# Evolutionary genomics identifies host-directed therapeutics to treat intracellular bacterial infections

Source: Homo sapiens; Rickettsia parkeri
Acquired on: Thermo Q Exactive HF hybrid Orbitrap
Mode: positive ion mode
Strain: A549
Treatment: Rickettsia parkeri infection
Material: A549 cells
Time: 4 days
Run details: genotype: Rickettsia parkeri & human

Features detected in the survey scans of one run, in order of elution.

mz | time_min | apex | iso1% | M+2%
573.3032 | 6.59 | 8.1e5 | 31 | 7
577.3636 | 6.59 | 7.8e5 | 68 | -
292.1027 | 6.59 | 3.8e5 | - | -
590.3294 | 6.59 | 2.8e5 | 24 | -
329.1494 | 6.59 | 5.4e5 | 22 | -
254.1609 | 6.59 | 5.0e5 | - | -
555.2927 | 6.59 | 3.6e5 | 27 | -
114.0914 | 6.61 | 7.0e5 | - | -
93.0738 | 6.61 | 4.3e5 | - | -
61.0398 | 6.61 | 4.0e5 | - | -
74.0965 | 6.62 | 1.9e6 | - | -
295.1651 | 6.63 | 2.8e5 | - | -
495.2383 | 6.64 | 2.8e5 | 30 | -
129.1022 | 6.65 | 5.3e5 | 7 | -
158.0270 | 6.69 | 2.3e6 | - | -
102.1277 | 6.69 | 5.2e5 | - | -
74.0965 | 6.70 | 1.0e6 | - | -
717.0608 | 6.71 | 2.3e6 | 7 | 38
709.0726 | 6.71 | 2.2e6 | 11 | -
707.0756 | 6.71 | 6.0e5 | 8 | -
554.0570 | 6.71 | 4.7e5 | 57 | 33
444.0564 | 6.71 | 3.7e5 | - | -
499.0567 | 6.71 | 3.5e5 | - | -
497.0597 | 6.71 | 2.9e5 | 16 | -
448.0505 | 6.71 | 2.4e5 | - | -
338.0499 | 6.72 | 5.0e5 | - | -
553.0585 | 6.72 | 4.9e5 | - | -
501.0538 | 6.72 | 2.7e5 | - | -
179.0405 | 6.72 | 2.7e5 | - | -
177.0434 | 6.72 | 2.5e5 | - | -
265.1116 | 6.73 | 2.0e6 | 12 | 5
114.0913 | 6.73 | 8.2e5 | - | -
446.0535 | 6.73 | 4.6e5 | - | -
340.0470 | 6.73 | 4.0e5 | - | -
550.0628 | 6.73 | 3.0e5 | - | -
552.0600 | 6.74 | 6.4e5 | - | -
122.0713 | 6.74 | 4.0e5 | - | -
551.0614 | 6.74 | 3.8e5 | - | -
716.0615 | 6.74 | 3.7e5 | - | -
721.0547 | 6.74 | 2.8e5 | - | -
132.0879 | 6.74 | 6.5e5 | - | -
131.1179 | 6.75 | 2.6e6 | 6 | -
114.0914 | 6.75 | 8.8e5 | 9 | -
665.3058 | 6.76 | 2.7e5 | 30 | -
120.0807 | 6.77 | 4.8e5 | - | -
158.0270 | 6.78 | 1.4e6 | - | -
167.0895 | 6.78 | 4.2e5 | - | -
128.1309 | 6.79 | 4.1e5 | - | -
561.5263 | 6.80 | 2.3e5 | - | -
188.0706 | 6.81 | 1.8e6 | 14 | -
564.5218 | 6.81 | 2.5e5 | - | -
192.0957 | 6.81 | 8.2e5 | - | -
209.1222 | 6.81 | 6.1e5 | - | -
79.9897 | 6.81 | 5.4e5 | - | -
193.1024 | 6.81 | 3.8e5 | 14 | -
191.0894 | 6.81 | 2.5e5 | - | -
128.1310 | 6.83 | 9.1e5 | - | -
173.1301 | 6.84 | 4.1e5 | - | -
103.0542 | 6.84 | 2.4e5 | - | -
128.1309 | 6.85 | 1.4e6 | 9 | -
732.9972 | 6.85 | 2.6e5 | - | -
194.1175 | 6.86 | 3.4e5 | - | -
728.0045 | 6.86 | 2.7e5 | - | -
574.9863 | 6.86 | 2.6e5 | - | -
584.4526 | 6.86 | 2.5e5 | - | -
756.9223 | 6.86 | 1.3e6 | - | -
752.9282 | 6.86 | 1.1e6 | - | -
79.9897 | 6.86 | 7.7e5 | - | -
758.9195 | 6.86 | 6.4e5 | - | -
750.9311 | 6.86 | 6.1e5 | - | -
188.8254 | 6.86 | 5.8e5 | - | -
777.8517 | 6.86 | 4.4e5 | - | -
573.9879 | 6.86 | 3.4e5 | - | -
572.9893 | 6.86 | 3.1e5 | - | -
262.7579 | 6.86 | 3.0e5 | - | -
260.7606 | 6.86 | 2.5e5 | - | -
122.9245 | 6.86 | 2.5e5 | - | -
252.0454 | 6.87 | 1.8e6 | 12 | 8
116.8908 | 6.87 | 1.1e6 | - | -
186.8282 | 6.87 | 7.3e5 | - | -
106.0862 | 6.88 | 4.0e5 | - | -
234.1254 | 6.88 | 2.5e5 | 14 | -
754.9253 | 6.89 | 1.3e6 | 10 | -
775.8546 | 6.89 | 5.2e5 | 9 | -
773.8577 | 6.89 | 4.0e5 | - | -
779.8488 | 6.89 | 3.3e5 | - | -
760.9166 | 6.89 | 2.9e5 | - | -
733.9960 | 6.89 | 2.5e6 | 11 | 85
731.9989 | 6.89 | 2.2e6 | - | -
737.9902 | 6.89 | 1.2e6 | - | -
730.0020 | 6.89 | 1.0e6 | - | -
739.9873 | 6.89 | 5.1e5 | - | -
91.9664 | 6.89 | 3.2e5 | - | -
358.9794 | 6.89 | 2.7e5 | - | -
199.9697 | 6.89 | 2.4e5 | - | -
562.5248 | 6.90 | 3.2e5 | - | -
563.5233 | 6.90 | 3.0e5 | - | -
132.1019 | 6.92 | 2.2e6 | - | -
158.1175 | 6.92 | 1.2e6 | 10 | -
552.0599 | 6.92 | 2.5e5 | - | -
553.0587 | 6.93 | 2.4e5 | - | -
118.0651 | 6.94 | 2.2e6 | - | -
106.0863 | 6.94 | 8.0e5 | - | -
74.0964 | 6.94 | 5.6e5 | - | -
244.0928 | 6.95 | 3.8e5 | - | -
112.0505 | 6.95 | 3.1e5 | - | -
77.0390 | 6.97 | 3.2e5 | - | -
214.1007 | 6.97 | 4.5e5 | - | -
134.0270 | 6.98 | 5.5e5 | - | -
261.1444 | 6.99 | 3.7e5 | - | -
252.0453 | 6.99 | 1.4e6 | 10 | 9
182.9850 | 6.99 | 4.8e5 | - | -
336.6904 | 6.99 | 4.7e5 | - | -
260.7606 | 6.99 | 4.0e5 | - | -
338.6880 | 6.99 | 3.2e5 | - | -
188.8255 | 6.99 | 3.2e5 | - | -
334.6933 | 6.99 | 3.1e5 | - | -
116.8908 | 6.99 | 2.5e5 | - | -
123.0553 | 7.00 | 2.2e6 | - | -
114.8926 | 7.00 | 1.4e6 | - | -
79.9897 | 7.00 | 5.1e5 | - | -
262.7577 | 7.00 | 5.0e5 | - | -
184.9854 | 7.00 | 3.8e5 | - | -
144.9821 | 7.00 | 3.6e5 | - | -
186.8281 | 7.00 | 3.6e5 | - | -
113.1073 | 7.00 | 3.3e5 | - | -
264.7552 | 7.00 | 2.4e5 | - | -
122.9245 | 7.01 | 3.7e5 | - | -
158.0270 | 7.02 | 2.3e6 | - | -
214.0773 | 7.02 | 4.7e5 | - | -
216.0945 | 7.02 | 3.9e5 | - | -
178.0861 | 7.03 | 2.6e6 | 9 | -
242.0788 | 7.04 | 1.2e6 | - | -
102.0917 | 7.04 | 2.7e5 | - | -
88.1120 | 7.04 | 2.5e5 | - | -
85.0284 | 7.05 | 1.8e6 | - | -
258.1082 | 7.05 | 6.6e5 | - | -
206.1355 | 7.06 | 1.1e6 | - | -
210.0584 | 7.06 | 2.6e5 | - | -
205.1207 | 7.06 | 1.2e6 | - | -
149.0233 | 7.06 | 2.5e5 | - | -
74.0964 | 7.07 | 2.0e6 | - | -
100.0757 | 7.07 | 1.5e6 | - | -
102.1277 | 7.07 | 6.6e5 | - | -
106.0863 | 7.08 | 1.4e6 | 8 | -
186.0691 | 7.08 | 6.8e5 | - | -
243.1704 | 7.08 | 3.9e5 | - | -
104.1070 | 7.08 | 3.1e5 | - | -
196.1801 | 7.08 | 2.4e5 | - | -
119.0815 | 7.08 | 5.6e5 | - | -
223.1188 | 7.11 | 3.8e5 | - | -
313.0962 | 7.11 | 3.6e5 | - | -
428.2042 | 7.11 | 3.0e5 | 21 | -
74.0964 | 7.11 | 2.2e6 | - | -
214.1015 | 7.11 | 4.1e5 | - | -
186.1124 | 7.12 | 1.8e6 | 10 | -
162.0760 | 7.13 | 3.5e5 | - | -
114.0914 | 7.14 | 7.3e5 | - | -
267.1550 | 7.14 | 2.4e5 | - | -
203.2230 | 7.15 | 1.0e6 | 11 | -
141.1134 | 7.15 | 3.3e5 | - | -
96.9218 | 7.15 | 2.8e5 | - | -
217.1660 | 7.15 | 4.4e5 | - | -
237.0867 | 7.15 | 2.4e5 | - | -
353.1916 | 7.16 | 2.6e6 | - | -
69.0700 | 7.16 | 8.6e5 | 12 | -
280.0741 | 7.16 | 4.3e5 | - | -
301.1769 | 7.16 | 2.6e5 | - | -
130.0863 | 7.17 | 1.4e6 | - | -
241.1118 | 7.17 | 4.8e5 | - | -
93.0738 | 7.17 | 4.8e5 | - | -
205.0901 | 7.18 | 2.6e5 | - | -
222.0971 | 7.19 | 2.4e6 | - | -
306.0807 | 7.19 | 5.7e5 | - | -
144.0654 | 7.19 | 3.8e5 | - | -
354.1951 | 7.19 | 3.5e5 | - | -
96.0444 | 7.19 | 2.6e5 | - | -
322.0546 | 7.19 | 2.7e6 | 11 | 8
225.1171 | 7.19 | 1.8e6 | 15 | -
152.0566 | 7.19 | 1.8e6 | - | -
115.0866 | 7.19 | 1.7e6 | - | -
235.1651 | 7.19 | 1.2e6 | - | -
140.0682 | 7.19 | 1.1e6 | - | -
186.0759 | 7.19 | 9.2e5 | - | -
233.1119 | 7.19 | 5.9e5 | - | -
138.0550 | 7.19 | 5.1e5 | - | -
195.1571 | 7.19 | 3.1e5 | - | -
221.0920 | 7.19 | 2.4e5 | - | -
176.1393 | 7.20 | 1.2e6 | - | -
214.1014 | 7.20 | 4.5e5 | - | -
117.7265 | 7.20 | 3.9e5 | - | -
217.0885 | 7.20 | 3.6e5 | - | -
77.0390 | 7.20 | 3.1e5 | - | -
162.1237 | 7.20 | 2.7e5 | - | -
479.2611 | 7.21 | 2.5e6 | 27 | 7
118.1103 | 7.21 | 1.8e6 | 25 | -
118.0793 | 7.21 | 1.4e6 | - | -
265.1216 | 7.21 | 5.7e5 | - | -
70.0652 | 7.21 | 2.4e5 | - | -
202.1227 | 7.21 | 2.3e5 | - | -
249.1266 | 7.22 | 1.5e6 | - | -
313.1431 | 7.22 | 7.4e5 | - | -
144.1019 | 7.24 | 1.0e6 | - | -
283.1498 | 7.24 | 4.6e5 | - | -
72.0808 | 7.24 | 3.7e5 | - | -
160.0427 | 7.24 | 2.6e5 | - | -
237.1233 | 7.25 | 9.1e5 | 14 | -
77.0390 | 7.25 | 2.5e5 | - | -
136.0617 | 7.26 | 8.8e5 | - | -
175.0535 | 7.26 | 3.3e5 | - | -
90.0550 | 7.26 | 2.8e5 | - | -
88.0757 | 7.26 | 8.3e5 | - | -
234.0793 | 7.26 | 7.1e5 | - | -
114.0662 | 7.26 | 6.9e5 | - | -
182.0559 | 7.26 | 4.0e5 | - | -
158.1002 | 7.26 | 3.2e5 | - | -
163.0535 | 7.26 | 3.1e5 | - | -
306.1116 | 7.26 | 3.0e5 | - | -
150.1124 | 7.26 | 2.3e5 | - | -
88.1121 | 7.27 | 2.4e5 | - | -
469.2004 | 7.28 | 6.7e5 | 15 | -
77.0390 | 7.28 | 2.5e5 | - | -
320.0271 | 7.28 | 2.4e5 | - | -
206.1022 | 7.29 | 1.2e6 | 10 | -
203.0315 | 7.29 | 4.5e5 | - | -
74.0964 | 7.30 | 2.7e6 | - | -
303.1549 | 7.30 | 8.1e5 | 13 | -
401.2505 | 7.30 | 5.7e5 | 18 | -
187.0576 | 7.30 | 5.0e5 | 8 | -
182.1023 | 7.30 | 4.6e5 | - | -
117.1022 | 7.30 | 4.0e5 | - | -
300.1917 | 7.30 | 2.4e5 | - | -
74.0600 | 7.30 | 6.0e5 | - | -
100.0759 | 7.33 | 1.2e6 | - | -
214.0773 | 7.33 | 4.0e5 | - | -
123.0552 | 7.33 | 1.8e6 | - | -
89.0709 | 7.33 | 1.4e6 | - | -
217.1182 | 7.33 | 5.8e5 | - | -
116.0706 | 7.33 | 5.0e5 | - | -
186.1600 | 7.33 | 2.4e5 | - | -
131.1178 | 7.34 | 6.0e5 | - | -
214.1015 | 7.34 | 5.0e5 | - | -
95.0491 | 7.34 | 3.9e5 | - | -
72.0444 | 7.35 | 4.9e5 | - | -
89.0709 | 7.35 | 1.1e6 | - | -
148.0426 | 7.36 | 7.2e5 | 6 | -
271.0745 | 7.36 | 4.8e5 | - | -
112.1030 | 7.37 | 6.6e5 | - | -
227.0427 | 7.37 | 2.7e5 | - | -
141.0819 | 7.38 | 2.1e6 | 5 | -
104.0528 | 7.38 | 1.1e6 | - | -
247.1287 | 7.38 | 7.6e5 | - | -
102.0549 | 7.38 | 2.6e5 | - | -
189.0869 | 7.38 | 2.5e5 | - | -
157.1022 | 7.38 | 1.7e6 | - | -
106.0862 | 7.38 | 1.4e6 | 5 | -
138.0549 | 7.38 | 1.1e6 | 7 | -
88.0757 | 7.38 | 8.2e5 | - | -
322.1066 | 7.38 | 7.4e5 | 10 | -
130.1590 | 7.38 | 6.8e5 | 13 | -
122.0811 | 7.38 | 5.0e5 | - | -
156.0929 | 7.38 | 4.2e5 | 12 | -
211.0689 | 7.38 | 2.7e5 | - | -
86.0600 | 7.38 | 2.7e5 | - | -
407.2287 | 7.38 | 2.4e5 | - | -
269.1105 | 7.38 | 2.4e5 | - | -
146.0924 | 7.39 | 1.6e6 | 5 | -
142.9479 | 7.39 | 3.0e5 | - | -
255.0974 | 7.40 | 1.9e6 | 13 | -
214.0799 | 7.40 | 4.3e5 | - | -
401.2868 | 7.42 | 9.2e5 | 19 | -
194.0221 | 7.42 | 5.1e5 | - | -
423.2687 | 7.42 | 4.1e5 | - | -
424.2526 | 7.42 | 3.6e5 | - | -
513.2380 | 7.42 | 3.1e5 | - | -
163.0477 | 7.42 | 4.6e5 | - | -
202.0722 | 7.44 | 4.0e5 | - | -
148.1215 | 7.44 | 2.9e5 | - | -
445.2506 | 7.44 | 2.5e5 | - | -
168.0994 | 7.44 | 6.7e5 | - | -
447.7061 | 7.44 | 3.9e5 | - | -
203.0526 | 7.46 | 4.4e5 | - | -
90.9730 | 7.47 | 1.3e6 | - | -
90.9691 | 7.47 | 2.3e5 | - | -
284.9101 | 7.47 | 4.0e5 | - | -
90.9710 | 7.48 | 4.0e5 | - | -
216.9226 | 7.49 | 2.0e6 | - | -
80.9479 | 7.49 | 1.3e6 | - | -
226.9303 | 7.49 | 6.2e5 | - | -
305.0620 | 7.49 | 2.4e5 | - | -
431.9169 | 7.49 | 2.6e6 | - | -
838.8377 | 7.49 | 2.6e6 | - | -
668.8695 | 7.49 | 1.8e6 | - | -
499.9044 | 7.49 | 1.6e6 | - | -
804.8441 | 7.49 | 1.5e6 | - | -
341.1388 | 7.49 | 1.4e6 | 13 | -
600.8819 | 7.49 | 1.0e6 | - | -
703.8663 | 7.49 | 9.0e5 | - | -
82.9449 | 7.49 | 6.0e5 | - | -
805.3448 | 7.49 | 5.6e5 | - | -
669.3709 | 7.49 | 5.2e5 | - | -
90.7299 | 7.49 | 5.1e5 | - | -
839.3388 | 7.49 | 4.6e5 | - | -
636.8798 | 7.49 | 4.2e5 | - | -
62.9864 | 7.49 | 3.2e5 | - | -
90.7331 | 7.49 | 2.4e5 | - | -
225.9932 | 7.49 | 2.4e5 | - | -
107.7287 | 7.49 | 2.4e5 | - | -
218.1514 | 7.50 | 2.1e6 | 16 | -
227.9156 | 7.50 | 2.7e5 | - | -
372.0462 | 7.51 | 1.0e6 | - | -
157.0835 | 7.51 | 9.7e5 | - | -
335.1251 | 7.51 | 2.5e5 | - | -
215.1256 | 7.51 | 2.4e5 | - | -
736.8566 | 7.51 | 1.4e6 | - | -
567.8917 | 7.51 | 1.2e6 | 35 | -
277.0978 | 7.51 | 6.6e5 | - | -
218.9197 | 7.51 | 6.0e5 | - | -
500.9053 | 7.51 | 5.9e5 | - | -
771.3516 | 7.51 | 5.1e5 | 98 | -
73.7333 | 7.51 | 4.4e5 | - | -
90.7317 | 7.51 | 3.7e5 | - | -
107.7265 | 7.51 | 3.3e5 | - | -
73.7346 | 7.51 | 3.3e5 | - | -
65.0129 | 7.51 | 3.2e5 | - | -
304.0587 | 7.52 | 1.9e6 | - | -
873.3319 | 7.52 | 3.3e5 | - | -
300.1163 | 7.52 | 2.5e5 | - | -
704.8672 | 7.53 | 3.0e5 | - | -
160.9682 | 7.54 | 8.5e5 | - | -
248.1494 | 7.54 | 2.7e5 | - | -
220.1672 | 7.54 | 2.6e5 | - | -
226.9381 | 7.54 | 2.0e6 | - | -
259.1778 | 7.54 | 5.3e5 | - | -
839.8399 | 7.54 | 4.7e5 | - | -
635.8789 | 7.55 | 8.4e5 | - | -
872.8315 | 7.55 | 7.8e5 | - | -
238.0672 | 7.55 | 3.8e5 | - | -
92.9809 | 7.56 | 9.3e5 | - | -
158.9717 | 7.56 | 6.3e5 | - | -
737.3581 | 7.56 | 3.8e5 | 77 | -
158.9272 | 7.56 | 2.9e5 | - | -
158.9542 | 7.56 | 2.9e5 | - | -
703.3646 | 7.56 | 4.0e5 | - | -
237.0747 | 7.57 | 7.6e5 | - | -
226.9722 | 7.57 | 5.3e5 | - | -
100.0756 | 7.58 | 1.7e6 | - | -
227.0108 | 7.58 | 4.6e5 | - | -
410.0019 | 7.58 | 2.8e5 | - | -
91.9799 | 7.58 | 2.4e6 | - | -
124.0869 | 7.58 | 1.3e6 | - | -
185.1147 | 7.58 | 1.2e6 | - | -
432.9178 | 7.58 | 8.1e5 | - | -
226.9683 | 7.58 | 8.0e5 | - | -
298.0967 | 7.58 | 5.6e5 | - | -
99.2896 | 7.58 | 2.8e5 | - | -
250.0932 | 7.58 | 2.7e5 | - | -
105.0423 | 7.59 | 3.0e6 | - | -
65.0192 | 7.59 | 1.7e6 | - | -
90.9798 | 7.59 | 1.3e6 | - | -
226.8862 | 7.59 | 5.1e5 | - | -
64.0180 | 7.59 | 4.2e5 | - | -
199.9905 | 7.59 | 3.4e5 | - | -
135.0027 | 7.59 | 2.9e5 | - | -
342.0147 | 7.61 | 6.3e5 | - | -
130.0499 | 7.61 | 3.1e5 | - | -
274.0270 | 7.61 | 8.6e5 | - | -
90.9930 | 7.61 | 7.4e5 | - | -
116.0705 | 7.61 | 3.9e5 | - | -
635.3771 | 7.61 | 3.5e5 | - | -
248.0993 | 7.63 | 2.6e5 | - | -
129.1385 | 7.63 | 4.6e5 | - | -
61.5227 | 7.63 | 2.4e5 | - | -
226.9264 | 7.63 | 2.3e5 | - | -
227.9154 | 7.64 | 2.4e5 | - | -
140.0681 | 7.65 | 5.9e5 | - | -
132.1131 | 7.68 | 3.2e5 | - | -
226.0448 | 7.68 | 7.1e5 | - | -
182.0811 | 7.68 | 5.1e5 | - | -
214.0774 | 7.69 | 2.5e5 | - | -
226.9303 | 7.71 | 5.4e5 | - | -
226.9758 | 7.71 | 4.5e5 | - | -
171.0990 | 7.71 | 3.0e5 | - | -
302.6544 | 7.74 | 2.3e5 | - | -
189.1344 | 7.75 | 4.3e5 | - | -
139.0977 | 7.77 | 2.3e6 | - | -
90.9929 | 7.77 | 5.4e5 | - | -
390.0896 | 7.77 | 3.9e5 | - | -
226.9723 | 7.79 | 3.8e5 | - | -
162.0500 | 7.80 | 1.7e6 | - | -
322.1023 | 7.80 | 1.5e6 | 11 | -
126.1364 | 7.80 | 1.4e6 | - | -
104.0705 | 7.80 | 1.1e6 | - | -
158.9571 | 7.80 | 6.4e5 | - | -
203.1389 | 7.80 | 4.9e5 | - | -
242.1577 | 7.80 | 2.7e5 | - | -
170.1003 | 7.81 | 5.5e5 | - | -
300.1204 | 7.81 | 5.3e5 | - | -
298.0248 | 7.81 | 3.4e5 | - | -
80.1310 | 7.81 | 3.0e5 | - | -
